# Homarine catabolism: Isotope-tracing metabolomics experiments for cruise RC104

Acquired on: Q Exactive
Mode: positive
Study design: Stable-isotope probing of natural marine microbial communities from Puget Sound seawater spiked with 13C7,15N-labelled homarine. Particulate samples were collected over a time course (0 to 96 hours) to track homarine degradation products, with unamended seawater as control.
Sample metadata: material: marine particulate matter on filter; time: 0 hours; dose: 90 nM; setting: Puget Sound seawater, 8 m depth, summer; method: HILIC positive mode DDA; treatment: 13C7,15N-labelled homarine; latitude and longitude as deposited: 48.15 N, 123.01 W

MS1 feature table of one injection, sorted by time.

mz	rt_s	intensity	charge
275.175	529	7.6e3	-
259.033	529	7.1e3	-
226.983	530	3.1e4	-
189.160	530	3.0e4	-
135.030	530	2.4e4	-
182.079	530	1.8e4	-
349.884	530	1.0e4	-
149.971	530	8.8e3	-
165.924	530	6.7e3	-
197.040	531	3.2e4	-
228.080	531	3.1e4	-
243.958	531	3.1e4	-
153.041	531	1.9e4	-
159.157	531	1.7e4	-
183.062	531	1.4e4	-
330.926	531	1.2e4	-
273.253	531	1.2e4	-
187.126	531	1.1e4	-
229.199	531	1.0e4	-
200.933	531	1.0e4	-
209.052	531	9.6e3	-
157.170	531	9.2e3	-
296.976	531	8.6e3	-
188.951	531	8.1e3	-
244.263	531	7.2e3	-
242.223	531	7.2e3	-
228.984	533	1.4e4	-
172.152	533	1.1e4	-
324.217	533	7.5e3	-
195.121	533	7.4e3	-
193.134	533	7.0e3	-
188.128	534	3.8e4	-
215.088	534	1.1e4	-
196.097	534	1.0e4	-
213.094	534	9.2e3	-
260.922	534	8.8e3	-
340.123	534	8.2e3	-
229.978	535	4.0e4	-
140.038	535	3.6e4	-
265.138	535	2.0e4	-
172.097	535	1.7e4	-
216.096	535	1.3e4	-
256.079	535	1.1e4	-
288.934	535	1.0e4	-
392.287	535	9.8e3	-
190.050	535	9.8e3	-
139.073	535	9.7e3	-
190.090	535	9.0e3	-
199.169	535	6.9e3	-
173.047	537	3.6e4	-
288.862	537	2.4e4	-
179.085	537	2.2e4	-
116.002	537	1.5e4	-
158.986	537	1.2e4	-
213.094	537	1.0e4	-
126.077	537	9.9e3	-
536.165	538	9.4e3	-
179.064	538	7.3e3	-
117.102	538	7.2e3	-
315.300	538	7.0e3	-
228.981	540	2.8e4	-
173.092	540	2.2e4	-
125.020	540	1.5e4	-
185.920	540	1.1e4	-
96.045	540	1.0e4	-
238.093	540	9.0e3	-
124.031	541	1.7e4	-
121.377	541	1.2e4	-
120.688	541	1.0e4	-
222.133	541	9.3e3	-
367.331	541	8.0e3	-
311.938	541	7.1e3	-
263.006	541	6.6e3	-
171.076	542	1.8e4	-
226.986	542	1.3e4	-
332.924	542	1.2e4	-
350.849	542	7.6e3	-
345.888	542	7.0e3	-
63.064	542	6.8e3	-
226.107	543	1.2e4	-
215.089	543	1.1e4	-
119.083	543	8.0e3	-
355.017	543	7.8e3	-
168.102	543	7.0e3	-
187.108	543	6.7e3	-
144.078	544	3.3e4	-
242.946	544	1.4e4	-
213.094	544	9.8e3	-
148.039	544	9.3e3	-
285.971	546	1.7e4	-
237.196	546	8.7e3	-
101.026	546	6.8e3	-
199.038	547	3.6e4	-
241.019	547	1.4e4	-
184.044	547	1.3e4	-
140.004	547	8.2e3	-
128.954	547	8.2e3	-
112.062	547	8.0e3	-
236.074	547	7.3e3	-
98.995	547	7.2e3	-
